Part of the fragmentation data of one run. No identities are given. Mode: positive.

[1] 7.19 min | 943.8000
Major, above 25% of base peak: 353.2580; 615.4966; 688.5167; 924.6736; 732.7075; 612.2990; 941.6898; 352.2411; 855.6160; 925.5632

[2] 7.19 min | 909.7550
Major, above 25% of base peak: 613.4835; 633.4651; 614.4977; 281.0621; 267.0003; 319.2231; 575.5034; 505.3573; 597.4836; 653.4972

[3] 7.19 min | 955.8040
Major, above 25% of base peak: 953.7239; 909.7078; 671.5198; 527.2858; 379.1989; 293.1985; 673.4868; 366.2936; 440.2777; 353.2327

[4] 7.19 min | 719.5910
Major, above 25% of base peak: 719.5964
Minor, below 25%: 717.5743; 302.1376; 576.1966; 407.2802; 407.2668; 687.4744; 331.1522; 351.2486; 680.4588

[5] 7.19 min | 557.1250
Major, above 25% of base peak: 516.4571; 207.0750; 539.4482; 517.4246; 299.1961; 371.2155; 557.1262; 451.3717; 294.2302; 447.3376

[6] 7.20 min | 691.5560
Major, above 25% of base peak: 691.5461
Minor, below 25%: 354.2654; 351.2464; 653.4822; 316.1620; 317.1570; 411.2834; 341.1843; 316.1476; 400.7522

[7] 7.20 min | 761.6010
Major, above 25% of base peak: 184.0733; 356.0715
Minor, below 25%: 498.3755; 281.0503; 357.0562; 355.0768; 185.0750; 372.0956; 673.5421; 355.0605

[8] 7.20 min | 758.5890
Major, above 25% of base peak: 184.0730
Minor, below 25%: 758.5955; 281.0517; 355.0650; 671.5239; 86.0970; 673.5388; 125.0010; 207.0301; 416.0421

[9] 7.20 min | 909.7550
Major, above 25% of base peak: 355.0714; 613.4825; 429.0851; 908.1755; 653.4692
Minor, below 25%: 907.6813; 341.0177; 896.6457; 597.4907; 614.4750

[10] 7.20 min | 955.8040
Major, above 25% of base peak: 953.7542; 673.5035; 535.9752; 154.0875; 724.4384; 914.6283; 353.2332; 407.1290; 641.5015; 335.2743

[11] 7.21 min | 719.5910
Major, above 25% of base peak: 357.0635; 381.2615; 202.0461; 681.4528; 437.2869; 677.4716; 351.2406; 377.3285; 302.1301; 312.1183

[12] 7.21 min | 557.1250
Major, above 25% of base peak: 538.5172; 557.1302; 177.0556; 285.2242; 539.4596; 400.9824; 452.3661; 373.3122; 371.2323; 519.3825

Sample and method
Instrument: Xevo TQ MS
Run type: blank
Dataset: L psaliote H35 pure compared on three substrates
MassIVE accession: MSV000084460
